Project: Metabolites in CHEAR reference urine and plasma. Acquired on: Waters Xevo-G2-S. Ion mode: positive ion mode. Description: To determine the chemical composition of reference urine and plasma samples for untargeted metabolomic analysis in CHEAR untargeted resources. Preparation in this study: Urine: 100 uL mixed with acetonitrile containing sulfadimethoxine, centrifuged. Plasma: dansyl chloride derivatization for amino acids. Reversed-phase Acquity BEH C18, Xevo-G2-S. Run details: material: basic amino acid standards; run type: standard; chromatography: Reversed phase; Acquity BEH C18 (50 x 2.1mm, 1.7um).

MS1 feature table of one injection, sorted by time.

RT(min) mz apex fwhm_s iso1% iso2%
3.63 337.103 4.3e2 10 - -
3.63 172.958 3.7e2 12 - -
3.64 197.106 5.2e2 10 - -
3.64 601.018 4.4e2 6 - -
3.64 102.043 4.4e2 4 - -
3.64 186.544 3.9e2 10 - -
3.66 805.281 7.5e2 5 - -
3.66 406.149 6.0e2 6 - -
3.66 577.060 4.4e2 7 - -
3.66 236.065 3.9e2 7 - -
3.66 115.057 3.5e2 6 - -
3.66 698.168 3.2e2 5 - -
3.66 372.044 3.2e2 12 - -
3.68 291.021 5.6e2 22 - -
3.68 186.949 4.0e2 9 - -
3.68 122.552 3.7e2 10 - -
3.69 501.111 7.8e2 11 - -
3.69 168.012 3.0e2 11 - -
3.71 272.027 7.1e2 5 - -
3.71 296.047 6.7e2 7 - -
3.71 501.096 5.4e2 29 - -
3.71 186.533 4.5e2 7 - -
3.71 569.097 3.3e2 13 - -
3.71 141.983 2.4e2 5 - -
3.73 186.963 6.7e2 11 - -
3.73 236.936 6.0e2 32 - -
3.73 238.045 5.9e2 19 - -
3.73 279.107 5.9e2 9 - -
3.73 569.053 4.7e2 11 - -
3.73 297.035 4.5e2 6 - -
3.73 239.061 4.3e2 13 - -
3.75 122.548 7.8e2 8 - -
3.75 81.520 5.9e2 11 - -
3.75 372.065 5.0e2 9 - -
3.75 158.002 3.3e2 27 - -
3.75 236.080 2.5e2 4 - -
3.77 525.252 6.2e2 6 - -
3.77 327.983 4.9e2 10 - -
3.77 501.082 4.9e2 4 - -
3.77 110.027 3.3e2 10 - -
3.78 270.023 8.1e2 12 - -
3.78 239.097 6.7e2 4 - -
3.78 292.017 5.5e2 8 - -
3.78 547.093 4.9e2 8 - -
3.78 525.090 4.2e2 17 - -
3.78 585.023 3.4e2 10 - -
3.80 238.049 5.7e2 19 - -
3.82 138.992 3.7e2 17 - -
3.82 140.069 3.5e2 16 - -
3.82 858.100 3.5e2 20 - -
3.83 154.065 1.0e3 23 - -
3.83 157.086 9.6e2 26 - -
3.83 139.992 6.1e2 12 - -
3.83 128.062 5.8e2 6 - -
3.83 156.082 5.7e2 5 - -
3.83 175.030 5.4e2 10 - -
3.83 390.078 2.2e2 9 - -
3.85 681.198 9.7e2 4 - -
3.85 115.054 7.3e2 6 - -
3.85 90.527 4.9e2 6 - -
3.85 502.109 2.6e2 22 - -
3.85 174.951 2.1e2 9 - -
3.87 157.090 9.2e2 12 - -
3.87 291.028 6.4e2 25 - -
3.87 288.912 4.4e2 8 - -
3.87 292.012 2.3e2 10 - -
3.88 273.171 7.4e2 9 - -
3.88 255.945 6.0e2 20 - -
3.88 337.118 3.3e2 8 - -
3.88 266.943 3.1e2 9 - -
3.88 236.069 3.1e2 9 - -
3.88 217.105 2.9e2 8 - -
3.90 259.017 7.2e2 7 - -
3.90 160.081 4.4e2 7 - -
3.90 337.109 4.3e2 10 - -
3.90 273.153 3.6e2 8 - -
3.90 541.079 3.3e2 7 - -
3.90 239.069 2.7e2 12 - -
3.90 186.971 1.9e2 11 - -
3.90 600.989 1.8e2 8 - -
3.92 254.063 1.0e3 13 - -
3.92 178.122 9.1e2 8 - -
3.92 276.042 4.0e2 6 - -
3.92 160.094 2.8e2 5 - -
3.92 236.075 2.8e2 6 - -
3.92 301.070 2.5e2 10 - -
3.92 226.955 2.1e2 9 - -
3.94 186.541 6.9e2 10 - -
3.94 350.985 5.3e2 8 - -
3.94 270.018 3.7e2 13 - -
3.94 585.013 2.7e2 6 - -
3.94 135.990 2.2e2 11 - -
3.94 388.034 1.9e2 6 - -
3.95 143.999 1.0e3 5 - -
3.95 229.127 5.7e2 11 - -
3.95 111.022 5.6e2 16 - -
3.95 547.100 4.5e2 6 - -
3.97 186.958 9.9e2 40 - -
3.97 259.035 6.9e2 10 - -
3.97 569.063 5.8e2 7 - -
3.97 141.956 4.8e2 15 - -
3.97 364.020 3.2e2 6 - -
3.97 582.105 2.6e2 10 - -
3.99 186.950 9.5e2 11 - -
3.99 413.085 5.1e2 10 - -
3.99 220.933 4.4e2 14 - -
3.99 178.112 3.7e2 7 - -
3.99 585.024 3.5e2 8 - -
4.00 501.111 8.4e2 14 - -
4.00 110.017 5.3e2 19 - -
4.00 275.039 4.4e2 6 - -
4.00 337.101 3.9e2 16 - -
4.00 156.077 2.7e2 7 - -
4.02 569.076 6.3e2 17 38 -
4.02 172.118 6.0e2 11 - -
4.02 376.079 4.5e2 4 - -
4.02 155.074 3.1e2 7 - -
4.02 390.042 1.6e2 11 - -
4.04 237.078 7.3e2 9 - -
4.04 525.106 6.4e2 17 - -
4.04 327.983 4.0e2 14 - -
4.04 365.131 2.6e2 6 - -
4.06 172.099 8.5e2 5 - -
4.06 350.981 7.5e2 10 - -
4.06 250.092 7.4e2 6 - -
4.06 130.063 6.6e2 5 - -
4.06 115.056 6.4e2 5 - -
4.06 140.071 5.0e2 5 - -
4.06 130.070 4.8e2 10 - -
4.06 104.105 4.4e2 10 - -
4.06 168.080 4.2e2 10 - -
4.06 140.064 4.0e2 8 - -
4.06 525.085 3.9e2 16 - -
4.06 102.539 2.0e2 18 - -
4.08 130.969 2.5e2 7 - -
4.08 582.094 2.2e2 6 - -
4.09 279.081 1.0e3 16 - -
4.09 279.104 7.8e2 11 - -
4.09 178.117 5.3e2 13 - -
4.09 280.091 3.7e2 9 - -
4.09 168.073 2.7e2 8 - -
4.09 390.091 2.7e2 9 - -
4.11 413.103 6.6e2 7 - -
4.11 81.523 4.3e2 17 - -
4.11 195.535 3.4e2 7 - -
4.11 388.043 2.3e2 6 - -
4.13 311.993 7.2e2 11 - -
4.13 141.986 4.0e2 18 - -
4.13 266.936 2.9e2 7 - -
4.13 185.112 2.1e2 10 - -
4.14 158.955 9.9e2 10 - -
4.14 182.978 8.6e2 11 - -
4.14 143.995 8.3e2 20 - -
4.14 337.097 5.5e2 28 - -
4.14 122.544 4.9e2 9 - -
4.14 184.988 4.1e2 10 - -
4.14 493.964 3.0e2 9 - -
4.14 278.889 2.4e2 7 - -
4.16 182.991 9.9e2 10 - -
4.16 172.959 6.0e2 8 - -
4.16 327.966 4.3e2 13 - -
4.16 365.126 3.1e2 7 - -
4.16 413.076 2.1e2 8 - -
4.16 176.969 2.1e2 7 - -
4.18 288.922 5.5e2 11 - -
4.18 194.524 4.1e2 16 - -
4.18 158.002 3.1e2 9 - -
4.18 350.895 2.2e2 7 - -
4.19 146.057 3.7e2 7 - -
4.19 372.080 3.3e2 12 - -
4.19 301.066 2.8e2 8 - -
4.19 541.083 2.6e2 6 - -
4.21 501.100 5.4e2 10 - -
4.21 104.110 4.1e2 7 - -
4.21 525.118 3.6e2 7 - -
4.21 239.071 3.3e2 9 - -
4.23 160.080 3.7e2 18 - -
4.23 288.905 3.0e2 12 - -
4.24 296.012 9.4e2 11 - -
4.24 569.070 6.9e2 6 - -
4.24 337.105 6.4e2 13 - -
4.24 238.043 5.2e2 6 - -
4.24 601.017 3.5e2 17 - -
4.24 104.105 2.9e2 7 - -
4.24 858.099 2.5e2 13 - -
4.26 501.120 7.4e2 7 - -
4.26 585.026 3.6e2 16 - -
4.26 275.007 3.3e2 9 - -
4.28 186.961 9.1e2 6 - -
4.28 327.978 7.1e2 30 - -
4.28 239.057 6.0e2 12 - -
4.28 278.894 3.8e2 19 - -
4.28 236.064 3.3e2 6 - -
4.28 168.014 3.0e2 5 - -
4.30 547.094 4.6e2 27 - -
4.30 194.127 4.2e2 25 - -
4.30 271.045 3.3e2 13 - -
4.30 399.023 2.7e2 10 - -
4.30 186.982 1.6e2 9 - -
4.31 322.117 8.9e2 6 - -
4.31 186.527 3.3e2 7 - -
4.31 236.928 2.5e2 8 - -
4.33 186.949 6.1e2 7 - -
4.33 350.989 5.9e2 13 - -
4.33 220.926 4.2e2 17 - -
4.33 184.041 3.6e2 6 - -
4.33 525.126 3.2e2 11 - -
4.33 585.083 3.1e2 8 - -
4.33 582.100 2.5e2 18 - -
4.33 112.020 1.9e2 8 - -
4.35 259.030 1.0e3 21 - -
4.35 297.037 5.1e2 19 - -
4.35 525.100 4.3e2 7 - -
4.35 141.984 2.7e2 9 - -
4.37 122.548 1.0e3 7 - -
4.37 229.152 8.6e2 13 - -
4.37 90.525 6.0e2 6 - -
4.37 172.955 5.4e2 28 - -
4.37 280.097 5.0e2 8 - -
4.37 174.955 3.3e2 20 - -
4.37 425.991 2.8e2 11 - -
4.38 139.986 6.5e2 18 - -
4.38 157.089 4.7e2 7 - -
4.38 221.018 4.4e2 13 - -
4.38 168.018 4.3e2 13 - -
4.38 273.038 3.8e2 13 - -
4.38 390.080 2.0e2 5 - -
4.38 168.080 1.9e2 6 - -
4.40 186.954 9.6e2 8 - -
4.40 569.063 8.8e2 4 - -
4.40 585.054 5.3e2 5 - -
4.40 327.971 3.9e2 5 - -
4.40 143.990 3.4e2 13 - -
4.40 525.137 2.0e2 12 - -
4.40 176.966 1.8e2 8 - -
4.42 186.957 9.9e2 22 - -
4.42 276.043 6.9e2 7 - -
4.42 288.916 6.4e2 23 - -
4.42 364.015 5.9e2 6 - -
4.42 160.089 5.6e2 9 - -
4.42 569.085 5.6e2 8 - -
4.42 413.087 4.4e2 22 - -
4.42 172.123 2.1e2 9 - -
4.44 501.090 5.4e2 27 - -
4.45 525.110 7.6e2 12 29 -
4.45 174.959 4.0e2 13 - -
4.45 104.105 2.3e2 9 - -
4.47 251.077 7.5e2 8 - -
4.47 569.068 6.8e2 5 - -
4.47 155.071 2.7e2 9 - -
4.49 272.027 5.3e2 10 - -
4.49 288.931 4.2e2 7 - -
4.49 585.014 3.7e2 5 - -
4.49 413.109 2.9e2 17 - -
4.49 373.070 1.8e2 10 - -
4.50 229.131 9.9e2 5 - -
4.50 184.985 5.3e2 15 - -
4.50 279.113 3.9e2 8 - -
4.50 390.075 3.8e2 7 - -
4.52 494.176 9.8e2 4 - -
4.52 141.959 6.1e2 30 - -
4.52 297.030 6.0e2 8 - -
4.52 537.129 4.5e2 6 - -
4.54 501.115 6.8e2 11 42 -
4.54 160.085 6.6e2 5 - -
4.54 350.983 6.0e2 27 - -
4.54 186.951 5.9e2 7 - -
4.54 255.941 4.8e2 6 - -
4.54 226.947 2.5e2 5 - -
4.54 563.065 2.5e2 7 - -
4.55 251.087 5.4e2 13 - -
4.55 297.038 4.3e2 10 - -
4.55 221.016 4.2e2 14 - -
4.55 276.050 3.7e2 9 - -
4.59 270.025 1.0e3 13 - -
4.59 122.540 2.7e2 11 - -
4.59 135.993 2.4e2 31 - -
4.60 294.088 9.9e2 6 - -
4.60 115.057 7.7e2 5 - -
4.60 236.056 6.5e2 7 - -
4.60 168.079 6.0e2 6 - -
4.60 171.096 4.6e2 8 - -
4.60 195.554 2.2e2 7 - -
4.62 312.019 6.5e2 14 - -
4.62 385.071 5.8e2 4 - -
4.62 111.019 5.5e2 11 - -
4.62 115.052 4.3e2 7 - -
4.62 525.072 3.4e2 10 - -
4.62 291.014 3.0e2 19 - -
4.64 157.093 1.0e3 5 - -
4.64 274.074 8.9e2 8 - -
4.64 186.535 6.8e2 6 - -
4.64 280.072 6.8e2 5 - -
4.64 422.139 6.7e2 10 - -
4.64 525.124 4.0e2 6 - -
4.66 288.926 3.4e2 11 - -
4.68 122.551 9.9e2 5 - -
4.68 139.985 7.4e2 4 - -
4.68 276.045 6.8e2 12 - -
4.68 81.521 4.7e2 9 - -
4.68 140.068 3.5e2 13 - -
4.68 379.988 3.0e2 7 - -
4.69 229.150 9.4e2 8 - -
4.69 255.943 5.0e2 13 - -
4.69 274.999 3.0e2 13 - -
4.69 186.945 2.4e2 7 - -
4.71 390.077 4.5e2 24 - -
4.71 171.100 3.8e2 11 - -
4.71 221.029 3.2e2 8 - -
4.73 184.117 7.2e2 6 - -
4.73 292.025 5.4e2 17 - -
4.73 144.003 5.3e2 8 - -
4.73 184.037 4.6e2 12 - -
4.73 195.535 3.3e2 7 - -
4.74 569.063 9.0e2 12 - -
4.74 291.029 7.4e2 13 - -
4.74 372.074 7.0e2 10 - -
4.74 582.101 4.1e2 16 - -
4.74 255.935 4.0e2 13 - -
4.74 185.114 2.6e2 5 - -
4.74 586.048 2.5e2 7 - -
4.74 143.062 2.0e2 9 - -
4.76 144.985 4.2e2 9 - -
4.76 493.985 2.4e2 8 - -
4.76 187.043 2.1e2 5 - -
4.78 413.081 6.9e2 10 - -
4.78 194.526 4.5e2 20 - -
4.78 399.018 4.3e2 12 - -
4.78 493.976 3.3e2 6 - -
4.80 254.073 8.2e2 13 - -
4.80 254.053 6.6e2 8 - -
4.80 111.022 6.5e2 18 - -
4.80 184.986 5.5e2 12 - -
4.80 266.940 3.9e2 10 - -
4.80 112.019 3.4e2 28 - -
4.80 388.046 3.0e2 6 - -
4.80 138.994 2.4e2 5 - -
4.81 178.124 1.1e3 7 - -
4.81 251.076 8.8e2 10 - -
4.81 501.091 6.3e2 8 - -
4.81 337.100 4.9e2 24 - -
4.81 186.018 4.0e2 11 - -
4.81 251.092 3.9e2 10 - -
4.81 858.089 3.2e2 15 - -
4.81 273.034 2.7e2 8 - -
4.83 290.042 1.0e3 20 - -
4.83 186.528 4.5e2 13 - -
4.83 525.085 3.9e2 9 - -
4.83 97.993 2.7e2 10 - -
4.83 230.142 2.5e2 13 - -
4.83 776.156 2.5e2 5 - -
4.85 186.953 8.1e2 8 - -
4.85 311.991 6.5e2 17 - -
4.85 547.085 6.2e2 6 - -
4.85 364.009 3.5e2 6 - -
4.85 110.028 3.4e2 9 - -
4.85 350.886 3.2e2 9 - -
4.86 194.111 6.4e2 7 - -
4.86 288.916 6.1e2 17 - -
4.86 297.028 6.0e2 22 - -
4.86 172.107 5.9e2 12 - -
4.86 220.938 4.7e2 6 - -
4.86 337.089 3.9e2 7 - -
4.86 351.001 2.8e2 5 - -
4.86 585.014 2.7e2 11 - -
4.88 523.096 6.5e2 4 - -
4.88 186.964 5.6e2 16 - -
4.88 288.927 4.9e2 12 - -
4.88 239.067 3.9e2 6 - -
4.88 146.983 2.3e2 16 - -
4.90 523.119 6.7e2 3 - -
4.90 155.070 3.6e2 8 - -
4.90 271.047 3.4e2 12 - -
4.90 140.072 3.2e2 7 - -
4.90 238.061 2.3e2 14 - -
4.91 143.998 9.5e2 7 - -
4.91 139.992 8.1e2 13 - -
4.91 585.054 7.4e2 6 - -
4.91 195.547 6.1e2 5 - -
4.91 172.960 6.0e2 14 - -
4.91 144.984 4.4e2 8 - -
4.91 413.073 4.0e2 10 - -
4.91 547.072 3.5e2 9 - -
4.91 311.986 3.5e2 8 - -
4.91 194.522 3.1e2 7 - -
4.91 503.142 2.7e2 8 - -
4.91 390.033 2.0e2 14 - -
4.93 298.031 4.6e2 6 - -
4.93 236.931 4.3e2 9 - -
4.95 236.069 6.5e2 6 - -
4.95 111.018 6.2e2 5 - -
4.95 160.082 5.4e2 9 - -
4.95 251.071 4.8e2 9 - -
4.95 220.942 3.4e2 6 - -
4.95 174.954 3.4e2 7 - -
4.96 251.084 9.5e2 6 - -
4.96 238.048 8.9e2 8 - -
4.96 172.116 6.5e2 9 - -
4.96 280.068 5.9e2 8 - -
4.96 251.063 4.0e2 6 - -
